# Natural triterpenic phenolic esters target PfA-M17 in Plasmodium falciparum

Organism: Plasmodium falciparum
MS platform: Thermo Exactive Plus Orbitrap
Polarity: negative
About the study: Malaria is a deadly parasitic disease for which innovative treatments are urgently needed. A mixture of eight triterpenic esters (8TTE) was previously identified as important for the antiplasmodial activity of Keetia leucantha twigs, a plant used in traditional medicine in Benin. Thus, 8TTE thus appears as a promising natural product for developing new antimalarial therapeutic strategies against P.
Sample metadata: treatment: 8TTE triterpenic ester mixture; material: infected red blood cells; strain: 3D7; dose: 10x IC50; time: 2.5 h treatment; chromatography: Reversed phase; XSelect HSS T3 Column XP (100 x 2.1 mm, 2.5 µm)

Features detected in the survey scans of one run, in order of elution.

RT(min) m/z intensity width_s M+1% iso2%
11.32 285.217 2.8e6 5 15 -
11.32 483.183 1.6e6 5 19 -
11.32 240.160 1.4e6 5 14 -
11.32 359.290 1.3e6 5 21 -
11.32 212.129 1.3e6 5 13 -
11.32 344.243 1.1e6 6 17 94
11.32 290.196 1.0e6 6 16 -
11.32 270.170 7.6e5 392 18 -
11.32 303.191 7.0e5 5 - -
11.32 206.118 6.7e5 5 14 -
11.32 359.254 6.6e5 7 20 -
11.32 230.021 5.6e5 5 - -
11.32 299.269 5.6e5 4 18 -
11.32 302.196 5.1e5 5 15 17
11.32 243.170 4.3e5 5 - -
11.33 321.194 3.5e6 6 17 33
11.33 330.100 9.8e5 5 11 -
11.33 210.149 7.6e5 6 14 -
11.33 331.223 6.5e5 6 20 -
11.33 276.217 5.6e5 14 - -
11.33 335.246 5.2e5 5 18 34
11.33 360.238 5.0e5 6 22 -
11.33 327.228 4.7e5 6 22 -
11.33 265.168 4.2e5 24 - -
11.34 500.405 6.9e5 6 30 -
11.37 201.025 3.3e6 4 12 15
11.38 156.990 7.9e5 12 - -
11.39 276.198 4.6e6 24 14 4
11.39 299.005 1.4e6 10 10 -
11.39 275.201 1.1e6 24 14 57
11.39 283.028 7.2e5 9 11 16
11.40 387.285 6.6e5 12 - -
11.41 195.033 1.9e6 6 7 4
11.41 372.169 7.5e5 9 18 -
11.41 234.975 4.2e5 24 - -
11.43 499.447 5.0e5 10 33 -
11.44 344.279 1.7e6 41 20 -
11.44 373.306 1.0e6 12 24 -
11.44 390.285 9.4e5 24 24 -
11.45 169.048 3.1e6 10 - -
11.45 209.058 1.9e6 11 - -
11.45 388.269 1.8e6 12 22 -
11.45 320.235 4.8e5 13 - -
11.46 117.019 4.2e6 2 - -
11.47 242.175 8.7e5 67 - -
11.49 199.022 2.7e6 2 - -
11.49 428.057 4.6e5 5 15 -
11.54 118.022 4.3e6 7 - -
11.55 257.027 4.4e6 4 9 2
11.55 243.011 7.7e5 6 8 -
11.55 221.003 7.2e5 8 7 -
11.55 214.987 6.7e5 7 8 -
11.55 243.048 6.4e5 6 10 -
11.56 227.053 6.8e5 8 8 -
11.56 185.006 6.8e5 16 6 -
11.56 394.656 6.1e5 8 9 -
11.59 169.048 4.2e6 6 - -
11.62 218.139 3.8e6 4 - -
11.62 209.058 2.5e6 4 - -
11.62 116.928 5.1e5 16 - -
11.65 217.002 4.5e6 2 - -
11.65 390.285 7.3e5 49 - -
11.66 209.058 2.8e6 2 - -
11.66 218.102 1.6e6 2 - -
11.66 117.055 5.6e5 16 - -
11.67 218.139 4.3e6 3 - -
11.69 217.002 4.3e6 12 - -
11.72 218.102 3.2e6 4 10 -
11.73 122.024 1.8e6 6 7 -
11.75 218.139 4.7e6 6 - -
11.76 209.058 3.1e6 6 - -
11.76 219.086 2.1e6 51 - -
11.76 388.269 1.7e6 31 - -
11.76 324.214 5.0e5 41 - -
11.79 229.056 8.3e5 43 9 -
11.79 155.032 5.3e5 46 - -
11.80 359.156 1.8e6 6 16 -
11.81 209.058 3.4e6 6 - -
11.81 234.105 2.9e6 20 - -
11.82 372.140 6.3e5 6 19 -
11.88 277.128 8.6e5 35 - -
11.90 209.058 3.4e6 8 10 36
11.90 273.065 1.2e6 39 12 -
11.90 257.087 4.5e5 51 - -
11.91 245.033 2.3e6 42 9 -
11.91 251.050 1.8e6 40 9 -
11.91 262.129 1.4e6 30 12 -
11.91 387.285 5.6e5 46 - -
11.92 290.160 8.2e5 59 - -
11.97 279.081 1.4e6 47 - -
11.97 213.074 6.0e5 54 - -
11.99 262.137 1.6e6 27 - -
12.04 488.235 2.6e6 6 19 3
12.05 359.156 9.5e5 6 14 -
12.06 208.074 6.8e5 43 - -
12.09 260.149 2.6e6 43 - -
12.10 232.118 3.7e6 46 - -
12.13 158.118 2.7e6 33 - -
12.14 200.165 3.2e6 33 - -
12.14 185.021 5.9e5 51 - -
12.15 216.160 2.0e6 44 - -
12.18 121.029 4.3e6 6 8 -
12.19 178.079 5.0e5 31 - -
12.20 356.102 7.9e5 5 14 -
12.21 200.165 3.6e6 4 - -
12.22 247.118 6.6e5 55 - -
12.23 174.113 8.7e5 89 - -
12.23 138.019 6.3e5 6 - -
12.25 217.107 1.9e6 94 - -
12.25 235.118 1.6e6 75 - -
12.25 194.095 5.7e5 59 - -
12.25 265.168 4.4e5 49 - -
12.26 263.149 2.2e6 61 13 -
12.26 234.134 1.5e6 57 - -
12.26 245.138 1.2e6 61 - -
12.26 198.082 7.4e5 47 - -
12.27 200.165 4.3e6 8 - -
12.27 181.071 4.9e5 72 - -
12.28 432.136 4.4e5 6 15 -
12.31 131.071 5.6e5 16 - -
12.31 129.055 1.3e6 27 7 -
12.31 243.061 8.9e5 6 10 -
12.31 283.054 4.9e5 8 - -
12.32 158.118 3.2e6 39 - -
12.32 332.145 9.2e5 6 13 -
12.33 261.072 4.2e6 10 10 1
12.33 152.071 1.6e6 5 9 -
12.33 262.165 1.4e6 72 14 -
12.33 228.087 4.9e5 5 - -
12.34 490.178 1.5e6 6 20 -
12.34 373.306 9.6e5 62 - -
12.38 229.046 1.7e6 6 8 -
12.38 269.038 9.7e5 7 10 -
12.39 304.077 2.0e6 7 10 -
12.41 200.165 4.2e6 5 - -
12.41 114.092 7.9e5 38 - -
12.43 173.100 4.6e5 62 - -
12.45 131.034 2.1e6 17 6 -
12.46 236.059 4.5e5 6 - -
12.48 149.062 9.3e5 53 - -
12.49 275.088 3.4e6 6 11 1
12.49 318.093 1.9e6 6 14 -
12.49 245.113 5.0e5 6 - -
12.52 289.212 2.2e6 59 - -
12.52 229.191 1.8e6 54 - -
12.53 317.243 9.5e5 45 17 -
12.54 361.099 1.1e6 6 15 -
12.56 300.217 5.2e5 25 - -
12.59 158.082 4.6e5 28 - -
12.60 375.114 5.7e5 8 15 -
12.61 285.069 9.3e5 7 13 -
12.61 177.022 9.1e5 6 7 -
12.61 197.017 5.6e5 7 - -
12.62 257.038 2.4e6 7 8 -
12.62 158.009 1.3e6 6 5 -
12.62 115.003 8.4e5 6 - -
12.62 157.025 4.6e5 6 - -
12.63 373.060 1.6e6 6 13 -
12.63 176.032 9.8e5 6 - -
12.63 161.045 4.6e5 10 - -
12.64 247.056 2.4e6 2 - -
12.65 123.032 2.2e6 5 5 -
12.66 147.029 1.1e6 8 - -
12.67 200.165 3.8e6 9 - -
12.67 264.048 6.2e5 6 - -
12.67 161.081 5.2e5 21 - -
12.68 172.097 4.3e6 10 - -
12.68 363.034 5.7e5 6 - -
12.68 472.167 4.8e5 8 27 -
12.69 247.056 4.2e6 5 8 -
12.69 229.046 7.8e5 5 8 -
12.70 218.139 4.2e6 25 - -
12.72 358.124 5.0e5 9 19 -
12.73 152.071 1.0e6 5 10 -
12.74 230.175 2.8e6 25 12 -
12.74 251.050 9.7e5 10 9 -
12.74 227.176 6.0e5 42 - -
12.74 273.095 5.6e5 10 15 -
12.75 197.079 4.0e6 9 - -
12.75 223.019 5.2e5 11 - -
12.77 133.014 4.7e6 2 - -
12.77 244.191 4.1e6 35 14 -
12.77 177.076 3.1e6 27 - -
12.77 296.183 1.2e6 9 16 -
12.78 282.206 5.6e5 28 - -
12.79 141.055 1.9e6 10 - -
12.80 115.003 4.5e6 2 - -
12.80 174.956 7.3e5 11 - -
12.80 316.212 5.3e5 13 - -
12.81 134.017 3.9e6 2 3 -
12.82 245.113 9.9e5 6 12 -
12.82 236.998 4.6e5 7 - -
12.83 243.048 1.3e6 6 9 -
12.85 275.021 2.9e6 6 9 -
12.85 215.016 2.7e6 6 7 3
12.85 289.017 1.5e6 5 9 -
12.85 274.024 7.4e5 6 10 37
12.85 267.035 5.1e5 5 - -
12.85 159.010 4.5e5 8 - -
12.85 154.996 4.2e5 6 - -
